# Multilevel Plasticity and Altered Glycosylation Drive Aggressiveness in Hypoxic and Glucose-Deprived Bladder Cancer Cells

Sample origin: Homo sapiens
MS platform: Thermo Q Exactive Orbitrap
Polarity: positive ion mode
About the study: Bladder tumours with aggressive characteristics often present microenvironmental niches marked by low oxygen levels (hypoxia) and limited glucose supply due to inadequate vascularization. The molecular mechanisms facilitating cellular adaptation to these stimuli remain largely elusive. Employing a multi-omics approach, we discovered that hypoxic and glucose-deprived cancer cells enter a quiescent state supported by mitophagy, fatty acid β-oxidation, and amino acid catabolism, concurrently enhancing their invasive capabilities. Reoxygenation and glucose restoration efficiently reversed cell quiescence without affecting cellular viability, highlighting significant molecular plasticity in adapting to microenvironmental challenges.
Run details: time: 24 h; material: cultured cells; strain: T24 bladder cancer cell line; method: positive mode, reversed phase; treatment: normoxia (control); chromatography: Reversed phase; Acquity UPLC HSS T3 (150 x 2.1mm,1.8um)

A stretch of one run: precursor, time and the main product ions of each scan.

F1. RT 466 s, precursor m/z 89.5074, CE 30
72.045:100
72.082:4
73.048:3

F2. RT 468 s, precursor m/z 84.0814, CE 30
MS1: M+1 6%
71.952:100
72.029:73

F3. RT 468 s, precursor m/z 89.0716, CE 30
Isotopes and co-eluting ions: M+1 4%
72.045:100
89.072:7

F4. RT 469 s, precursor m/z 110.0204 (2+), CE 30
65.993:4
71.941:7
72.938:4
74.998:16
77.501:15
77.999:22
86.506:57
87.005:100
87.506:5
88.005:4
96.010:3
98.513:4
112.967:40
113.964:65
130.978:4
131.974:19

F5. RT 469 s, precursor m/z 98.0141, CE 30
56.966:100
71.941:16
74.998:22
77.999:11
81.071:6
87.005:49

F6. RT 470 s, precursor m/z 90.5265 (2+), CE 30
56.966:100
58.505:5
65.039:5
67.511:14
70.014:4
72.082:22
73.049:30
76.516:5
79.019:14
122.142:3
160.974:3
165.071:4

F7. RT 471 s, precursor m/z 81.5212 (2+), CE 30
56.966:44
58.407:7
58.440:8
59.522:7
60.041:8
63.007:38
64.015:9
64.807:7
64.811:7
65.994:100
67.722:9
71.030:8
75.617:8
78.219:9
79.055:56
79.811:9
95.423:9
105.941:10
152.251:8
158.615:10

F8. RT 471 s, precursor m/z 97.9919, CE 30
56.966:100
57.046:5
65.993:6
71.941:16
72.938:13
74.998:22
77.999:6
84.004:3
87.005:33
94.893:3

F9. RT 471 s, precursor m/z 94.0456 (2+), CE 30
50.517:4
58.999:4
59.522:10
62.025:14
71.030:100
71.530:15
72.029:4
80.035:9
82.015:5
82.538:4
100.025:5

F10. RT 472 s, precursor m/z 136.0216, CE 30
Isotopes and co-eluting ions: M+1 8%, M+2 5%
109.011:2
136.022:100

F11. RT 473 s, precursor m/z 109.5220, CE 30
65.993:6
67.055:4
71.941:10
72.938:4
74.998:20
77.999:23
84.004:4
86.007:4
87.005:100
96.010:6
98.014:3

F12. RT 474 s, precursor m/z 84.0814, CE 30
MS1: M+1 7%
62.284:64
68.103:65
71.952:61
72.028:100
81.273:73
84.082:95
